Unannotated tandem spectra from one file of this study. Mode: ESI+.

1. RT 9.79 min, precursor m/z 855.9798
| m/z | rel. int. |
|---|---|
| 89.057 | 61 |
| 133.082 | 28 |
| 221.813 | 7 |
| 375.188 | 13 |
| 653.397 | 7 |
| 789.410 | 27 |
| 790.411 | 11 |
| 801.058 | 22 |
| 804.891 | 7 |
| 814.075 | 24 |
| 818.032 | 19 |
| 834.968 | 19 |
| 835.395 | 13 |
| 839.024 | 38 |
| 847.437 | 24 |
| 849.934 | 24 |
| 850.869 | 12 |
| 855.978 | 999 |

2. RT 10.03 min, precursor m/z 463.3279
| m/z | rel. int. |
|---|---|
| 70.067 | 11 |
| 88.075 | 246 |
| 89.079 | 28 |
| 90.086 | 13 |
| 209.117 | 9 |
| 292.184 | 8 |
| 376.259 | 577 |
| 376.935 | 7 |
| 376.978 | 6 |
| 377.262 | 236 |
| 378.263 | 35 |
| 379.271 | 6 |
| 463.326 | 999 |

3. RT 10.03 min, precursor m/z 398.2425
| m/z | rel. int. |
|---|---|
| 120.069 | 12 |
| 171.987 | 7 |
| 187.174 | 9 |
| 201.063 | 13 |
| 231.196 | 6 |
| 278.006 | 15 |
| 293.228 | 8 |
| 353.212 | 10 |
| 379.159 | 9 |
| 381.282 | 10 |
| 382.260 | 11 |
| 398.240 | 999 |

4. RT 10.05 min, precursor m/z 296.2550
| m/z | rel. int. |
|---|---|
| 73.061 | 32 |
| 88.037 | 24 |
| 133.079 | 43 |
| 133.113 | 16 |
| 135.118 | 54 |
| 167.117 | 29 |
| 176.092 | 63 |
| 183.151 | 11 |
| 186.066 | 33 |
| 192.122 | 20 |
| 209.125 | 43 |
| 209.187 | 8 |
| 214.930 | 8 |
| 217.071 | 6 |
| 221.897 | 27 |
| 221.951 | 6 |
| 233.226 | 34 |
| 254.974 | 86 |
| 258.244 | 10 |
| 278.141 | 34 |
| 281.250 | 58 |
| 296.256 | 999 |

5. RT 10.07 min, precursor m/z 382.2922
| m/z | rel. int. |
|---|---|
| 67.050 | 213 |
| 74.058 | 643 |
| 103.050 | 237 |
| 106.046 | 283 |
| 120.061 | 725 |
| 142.043 | 483 |
| 144.048 | 197 |
| 163.153 | 135 |
| 233.147 | 143 |
| 263.219 | 117 |
| 264.198 | 205 |
| 279.227 | 145 |
| 281.203 | 380 |
| 320.255 | 797 |
| 321.243 | 173 |
| 338.271 | 459 |
| 364.250 | 405 |
| 366.262 | 999 |
| 367.237 | 111 |
| 368.240 | 175 |

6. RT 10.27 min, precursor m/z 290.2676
| m/z | rel. int. |
|---|---|
| 56.046 | 35 |
| 58.066 | 26 |
| 71.089 | 17 |
| 86.062 | 18 |
| 88.074 | 9 |
| 90.085 | 12 |
| 113.964 | 13 |
| 115.957 | 238 |
| 117.957 | 13 |
| 118.086 | 51 |
| 123.076 | 23 |
| 147.060 | 21 |
| 151.013 | 8 |
| 156.982 | 25 |
| 165.956 | 84 |
| 207.947 | 11 |
| 209.945 | 290 |
| 210.940 | 11 |
| 211.135 | 9 |
| 211.945 | 22 |
| 211.991 | 37 |
| 230.240 | 14 |
| 242.244 | 62 |
| 243.251 | 25 |
| 250.971 | 46 |
| 251.985 | 25 |
| 272.249 | 26 |
| 290.267 | 999 |

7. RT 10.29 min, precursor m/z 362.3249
| m/z | rel. int. |
|---|---|
| 57.067 | 5 |
| 86.096 | 7 |
| 146.113 | 6 |
| 212.231 | 14 |
| 275.930 | 8 |
| 300.289 | 68 |
| 301.290 | 24 |
| 302.282 | 6 |
| 362.324 | 999 |

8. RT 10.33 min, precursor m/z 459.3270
| m/z | rel. int. |
|---|---|
| 101.056 | 18 |
| 152.017 | 8 |
| 209.116 | 53 |
| 324.898 | 27 |
| 336.251 | 31 |
| 455.682 | 13 |
| 459.331 | 999 |

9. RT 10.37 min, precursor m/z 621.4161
| m/z | rel. int. |
|---|---|
| 131.064 | 13 |
| 133.083 | 15 |
| 161.082 | 9 |
| 168.104 | 23 |
| 189.096 | 17 |
| 203.171 | 14 |
| 289.208 | 7 |
| 296.156 | 41 |
| 337.232 | 19 |
| 376.205 | 24 |
| 380.244 | 10 |
| 398.011 | 8 |
| 459.300 | 27 |
| 487.187 | 8 |
| 491.260 | 13 |
| 514.715 | 13 |
| 607.372 | 9 |
| 616.331 | 20 |
| 621.413 | 999 |

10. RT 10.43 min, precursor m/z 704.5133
| m/z | rel. int. |
|---|---|
| 55.052 | 89 |
| 60.053 | 78 |
| 74.092 | 39 |
| 89.062 | 99 |
| 117.086 | 57 |
| 133.086 | 28 |
| 149.089 | 36 |
| 332.164 | 46 |
| 353.211 | 17 |
| 428.353 | 27 |
| 441.265 | 50 |
| 449.323 | 38 |
| 456.196 | 35 |
| 503.295 | 60 |
| 581.412 | 46 |
| 586.393 | 31 |
| 669.454 | 60 |
| 670.468 | 57 |
| 671.484 | 44 |
| 671.699 | 24 |
| 679.676 | 18 |
| 683.371 | 15 |
| 687.473 | 58 |
| 688.475 | 105 |
| 698.735 | 32 |
| 699.860 | 17 |
| 700.021 | 24 |
| 704.509 | 999 |

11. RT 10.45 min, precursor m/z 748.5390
| m/z | rel. int. |
|---|---|
| 89.055 | 93 |
| 95.079 | 34 |
| 117.090 | 223 |
| 132.096 | 40 |
| 133.083 | 105 |
| 175.131 | 55 |
| 237.890 | 17 |
| 255.228 | 69 |
| 399.266 | 34 |
| 640.813 | 36 |
| 647.937 | 30 |
| 668.686 | 31 |
| 682.902 | 32 |
| 688.813 | 17 |
| 691.783 | 50 |
| 702.900 | 40 |
| 705.656 | 108 |
| 710.070 | 26 |
| 711.340 | 52 |
| 713.511 | 151 |
| 714.501 | 67 |
| 716.319 | 47 |
| 730.419 | 49 |
| 731.527 | 80 |
| 732.525 | 45 |
| 734.925 | 53 |
| 741.427 | 40 |
| 748.537 | 999 |

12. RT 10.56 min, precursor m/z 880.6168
| m/z | rel. int. |
|---|---|
| 101.074 | 32 |
| 133.089 | 60 |
| 205.098 | 41 |
| 305.244 | 36 |
| 485.280 | 38 |
| 508.199 | 38 |
| 591.312 | 54 |
| 663.348 | 27 |
| 676.291 | 28 |
| 680.808 | 19 |
| 722.427 | 62 |
| 740.911 | 35 |
| 760.138 | 23 |
| 775.461 | 35 |
| 800.937 | 26 |
| 802.603 | 93 |
| 810.388 | 94 |
| 845.589 | 65 |
| 846.564 | 20 |
| 847.580 | 47 |
| 848.864 | 25 |
| 850.952 | 23 |
| 863.590 | 40 |
| 871.197 | 19 |
| 872.943 | 24 |
| 875.372 | 76 |
| 878.400 | 93 |
| 880.618 | 999 |

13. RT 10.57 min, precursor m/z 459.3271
| m/z | rel. int. |
|---|---|
| 177.091 | 9 |
| 344.914 | 31 |
| 388.407 | 6 |
| 400.176 | 14 |
| 415.256 | 27 |
| 442.258 | 5 |
| 443.909 | 30 |
| 444.282 | 8 |
| 447.103 | 7 |
| 451.014 | 6 |
| 459.330 | 999 |

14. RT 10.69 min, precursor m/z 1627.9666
| m/z | rel. int. |
|---|---|
| 62.392 | 319 |
| 62.422 | 67 |
| 89.073 | 201 |
| 200.105 | 553 |
| 367.315 | 69 |
| 376.321 | 79 |
| 405.694 | 146 |
| 420.103 | 157 |
| 579.306 | 999 |
| 724.438 | 337 |
| 772.210 | 61 |
| 876.109 | 100 |
| 912.446 | 257 |
| 944.551 | 121 |
| 1039.412 | 74 |

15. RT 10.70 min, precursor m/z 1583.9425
| m/z | rel. int. |
|---|---|
| 84.140 | 372 |
| 108.400 | 999 |
| 249.386 | 260 |
| 349.991 | 216 |
| 508.555 | 986 |
| 585.802 | 800 |
| 1047.786 | 357 |

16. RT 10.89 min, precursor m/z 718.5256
| m/z | rel. int. |
|---|---|
| 55.049 | 66 |
| 58.921 | 69 |
| 67.057 | 76 |
| 89.057 | 165 |
| 111.118 | 46 |
| 133.085 | 295 |
| 134.082 | 87 |
| 219.155 | 77 |
| 221.142 | 41 |
| 283.167 | 50 |
| 411.242 | 53 |
| 517.339 | 84 |
| 558.297 | 76 |
| 596.441 | 29 |
| 599.647 | 38 |
| 615.000 | 98 |
| 623.346 | 24 |
| 659.838 | 38 |
| 676.021 | 56 |
| 683.499 | 91 |
| 698.874 | 40 |
| 701.489 | 58 |
| 702.717 | 73 |
| 703.365 | 114 |
| 709.126 | 35 |
| 716.065 | 47 |
| 716.381 | 86 |
| 718.533 | 999 |

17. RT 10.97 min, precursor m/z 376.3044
| m/z | rel. int. |
|---|---|
| 60.042 | 369 |
| 83.076 | 81 |
| 89.054 | 526 |
| 106.042 | 105 |
| 108.086 | 327 |
| 109.101 | 317 |
| 133.092 | 192 |
| 135.113 | 579 |
| 139.111 | 99 |
| 151.095 | 737 |
| 152.059 | 104 |
| 191.177 | 999 |
| 192.190 | 227 |
| 193.177 | 221 |
| 195.116 | 246 |
| 218.864 | 73 |
| 238.762 | 43 |
| 266.032 | 211 |
| 360.202 | 60 |

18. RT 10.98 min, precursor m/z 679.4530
| m/z | rel. int. |
|---|---|
| 89.051 | 31 |
| 131.069 | 52 |
| 135.039 | 74 |
| 139.060 | 32 |
| 155.111 | 35 |
| 187.091 | 43 |
| 188.101 | 46 |
| 323.259 | 215 |
| 324.255 | 36 |
| 349.182 | 44 |
| 359.220 | 44 |
| 431.187 | 39 |
| 469.787 | 39 |
| 591.405 | 68 |
| 600.638 | 67 |
| 621.361 | 38 |
| 631.991 | 40 |
| 652.914 | 37 |
| 654.922 | 32 |
| 656.354 | 43 |
| 662.426 | 33 |
| 664.398 | 170 |
| 664.893 | 121 |
| 670.108 | 38 |
| 671.885 | 36 |
| 674.254 | 39 |
| 675.729 | 52 |
| 679.447 | 999 |

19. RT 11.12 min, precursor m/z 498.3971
| m/z | rel. int. |
|---|---|
| 58.074 | 95 |
| 85.098 | 37 |
| 89.057 | 182 |
| 90.057 | 87 |
| 125.129 | 102 |
| 127.031 | 27 |
| 133.080 | 183 |
| 134.085 | 59 |
| 163.024 | 27 |
| 245.056 | 66 |
| 269.240 | 70 |
| 283.177 | 413 |
| 284.182 | 100 |
| 354.017 | 35 |
| 365.896 | 39 |
| 376.319 | 44 |
| 384.229 | 98 |
| 463.363 | 999 |
| 464.259 | 69 |
| 464.365 | 362 |
| 465.370 | 195 |
| 466.347 | 40 |
| 481.369 | 314 |
| 482.367 | 50 |
| 482.412 | 43 |
| 482.975 | 32 |
| 483.390 | 24 |
| 498.400 | 210 |

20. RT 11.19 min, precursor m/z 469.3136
| m/z | rel. int. |
|---|---|
| 59.048 | 21 |
| 133.079 | 25 |
| 202.890 | 6 |
| 217.089 | 12 |
| 259.112 | 130 |
| 260.121 | 82 |
| 261.120 | 41 |
| 322.846 | 11 |
| 323.927 | 49 |
| 329.147 | 13 |
| 330.113 | 7 |
| 389.059 | 15 |
| 451.283 | 25 |
| 469.311 | 999 |

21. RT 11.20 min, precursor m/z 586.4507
| m/z | rel. int. |
|---|---|
| 89.059 | 622 |
| 133.077 | 197 |
| 134.082 | 81 |
| 177.106 | 115 |
| 199.094 | 78 |
| 225.218 | 228 |
| 239.147 | 66 |
| 249.980 | 43 |
| 265.145 | 135 |
| 269.231 | 225 |
| 313.271 | 32 |
| 323.264 | 302 |
| 324.242 | 93 |
| 371.097 | 52 |
| 371.224 | 424 |
| 372.239 | 120 |
| 412.934 | 95 |
| 463.941 | 72 |
| 469.154 | 33 |
| 525.266 | 39 |
| 548.336 | 107 |
| 551.405 | 549 |
| 551.915 | 34 |
| 552.432 | 181 |
| 554.614 | 150 |
| 569.407 | 77 |
| 571.624 | 44 |
| 586.449 | 999 |

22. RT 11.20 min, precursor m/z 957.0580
| m/z | rel. int. |
|---|---|
| 325.269 | 41 |
| 695.593 | 46 |
| 721.864 | 32 |
| 772.044 | 58 |
| 791.134 | 23 |
| 820.178 | 23 |
| 841.625 | 36 |
| 882.381 | 79 |
| 884.949 | 35 |
| 888.991 | 65 |
| 890.534 | 18 |
| 892.011 | 92 |
| 892.454 | 50 |
| 899.400 | 36 |
| 905.199 | 56 |
| 905.413 | 77 |
| 921.586 | 24 |
| 922.404 | 45 |
| 923.279 | 21 |
| 925.064 | 45 |
| 926.217 | 77 |
| 928.288 | 43 |
| 931.075 | 79 |
| 943.029 | 30 |
| 947.960 | 18 |
| 948.212 | 21 |
| 948.590 | 41 |
| 957.049 | 999 |

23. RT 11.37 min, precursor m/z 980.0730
| m/z | rel. int. |
|---|---|
| 89.059 | 93 |
| 169.116 | 37 |
| 243.106 | 20 |
| 271.129 | 22 |
| 348.184 | 24 |
| 477.314 | 26 |
| 576.344 | 27 |
| 576.393 | 25 |
| 592.367 | 22 |
| 605.299 | 31 |
| 655.878 | 32 |
| 827.984 | 21 |
| 889.964 | 27 |
| 911.519 | 34 |
| 911.989 | 26 |
| 912.520 | 36 |
| 913.022 | 51 |
| 913.515 | 157 |
| 914.034 | 107 |
| 914.542 | 106 |
| 916.028 | 25 |
| 918.000 | 21 |
| 924.419 | 71 |
| 943.565 | 26 |
| 947.902 | 71 |
| 965.052 | 28 |
| 965.250 | 27 |
| 980.075 | 999 |

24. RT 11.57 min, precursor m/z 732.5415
| m/z | rel. int. |
|---|---|
| 59.047 | 66 |
| 89.056 | 72 |
| 117.087 | 212 |
| 175.143 | 30 |
| 233.171 | 47 |
| 279.227 | 22 |
| 291.220 | 44 |
| 364.142 | 39 |
| 367.267 | 36 |
| 390.724 | 23 |
| 461.277 | 31 |
| 525.283 | 26 |
| 534.782 | 47 |
| 537.656 | 18 |
| 541.372 | 18 |
| 565.689 | 14 |
| 621.289 | 25 |
| 628.368 | 25 |
| 628.637 | 13 |
| 653.863 | 22 |
| 715.525 | 102 |
| 716.656 | 25 |
| 722.512 | 18 |
| 723.791 | 69 |
| 723.953 | 12 |
| 725.952 | 57 |
| 727.415 | 36 |
| 732.542 | 999 |

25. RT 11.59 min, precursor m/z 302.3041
| m/z | rel. int. |
|---|---|
| 89.063 | 139 |
| 89.915 | 14 |
| 115.975 | 44 |
| 171.975 | 253 |
| 286.291 | 13 |
| 286.340 | 30 |
| 302.306 | 999 |

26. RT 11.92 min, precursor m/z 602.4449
| m/z | rel. int. |
|---|---|
| 71.080 | 43 |
| 73.063 | 25 |
| 89.062 | 153 |
| 127.141 | 28 |
| 133.084 | 50 |
| 134.075 | 13 |
| 152.078 | 15 |
| 171.174 | 15 |
| 177.113 | 17 |
| 215.200 | 17 |
| 221.140 | 66 |
| 260.220 | 13 |
| 265.162 | 37 |
| 276.179 | 24 |
| 309.158 | 20 |
| 390.295 | 23 |
| 398.234 | 49 |
| 427.075 | 17 |
| 442.306 | 26 |
| 459.284 | 34 |
| 497.218 | 15 |
| 583.486 | 10 |
| 585.415 | 162 |
| 586.423 | 173 |
| 587.394 | 20 |
| 587.576 | 17 |
| 588.420 | 16 |
| 602.447 | 999 |

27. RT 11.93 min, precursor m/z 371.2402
| m/z | rel. int. |
|---|---|
| 172.083 | 22 |
| 214.962 | 28 |
| 219.017 | 40 |
| 227.188 | 22 |
| 236.039 | 26 |
| 253.096 | 6 |
| 255.026 | 12 |
| 332.964 | 25 |
| 371.240 | 999 |

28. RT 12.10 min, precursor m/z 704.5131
| m/z | rel. int. |
|---|---|
| 78.024 | 21 |
| 89.062 | 185 |
| 133.085 | 61 |
| 161.110 | 20 |
| 177.102 | 63 |
| 178.115 | 54 |
| 221.127 | 45 |
| 254.140 | 37 |
| 265.158 | 63 |
| 329.326 | 36 |
| 365.285 | 118 |
| 449.325 | 95 |
| 494.364 | 61 |
| 495.372 | 41 |
| 537.379 | 102 |
| 638.870 | 35 |
| 645.787 | 26 |
| 646.329 | 62 |
| 648.537 | 54 |
| 648.632 | 18 |
| 659.671 | 147 |
| 670.474 | 48 |
| 670.577 | 21 |
| 687.491 | 90 |
| 688.506 | 58 |
| 689.469 | 71 |
| 692.104 | 26 |
| 704.506 | 999 |

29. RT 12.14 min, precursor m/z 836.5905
| m/z | rel. int. |
|---|---|
| 114.917 | 25 |
| 128.102 | 90 |
| 129.054 | 44 |
| 133.086 | 194 |
| 161.102 | 73 |
| 211.204 | 20 |
| 306.148 | 21 |
| 307.245 | 31 |
| 341.276 | 55 |
| 459.279 | 64 |
| 460.201 | 21 |
| 495.395 | 21 |
| 504.306 | 28 |
| 548.178 | 30 |
| 548.317 | 43 |
| 625.404 | 59 |
| 714.301 | 44 |
| 725.971 | 31 |
| 770.149 | 108 |
| 770.885 | 50 |
| 776.538 | 17 |
| 781.308 | 26 |
| 787.966 | 73 |
| 811.188 | 17 |
| 819.577 | 36 |
| 825.301 | 107 |
| 833.459 | 23 |
| 836.588 | 999 |

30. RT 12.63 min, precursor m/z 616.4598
| m/z | rel. int. |
|---|---|
| 115.069 | 47 |
| 133.088 | 19 |
| 177.103 | 19 |
| 178.150 | 8 |
| 185.188 | 10 |
| 215.989 | 78 |
| 265.144 | 52 |
| 265.180 | 24 |
| 303.053 | 32 |
| 309.185 | 43 |
| 349.404 | 12 |
| 398.898 | 92 |
| 459.284 | 31 |
| 463.540 | 13 |
| 481.253 | 74 |
| 545.330 | 35 |
| 567.671 | 8 |
| 579.290 | 42 |
| 579.353 | 11 |
| 599.442 | 305 |
| 599.837 | 16 |
| 600.451 | 58 |
| 601.196 | 48 |
| 601.368 | 23 |
| 602.896 | 7 |
| 603.815 | 18 |
| 612.336 | 68 |
| 616.461 | 999 |
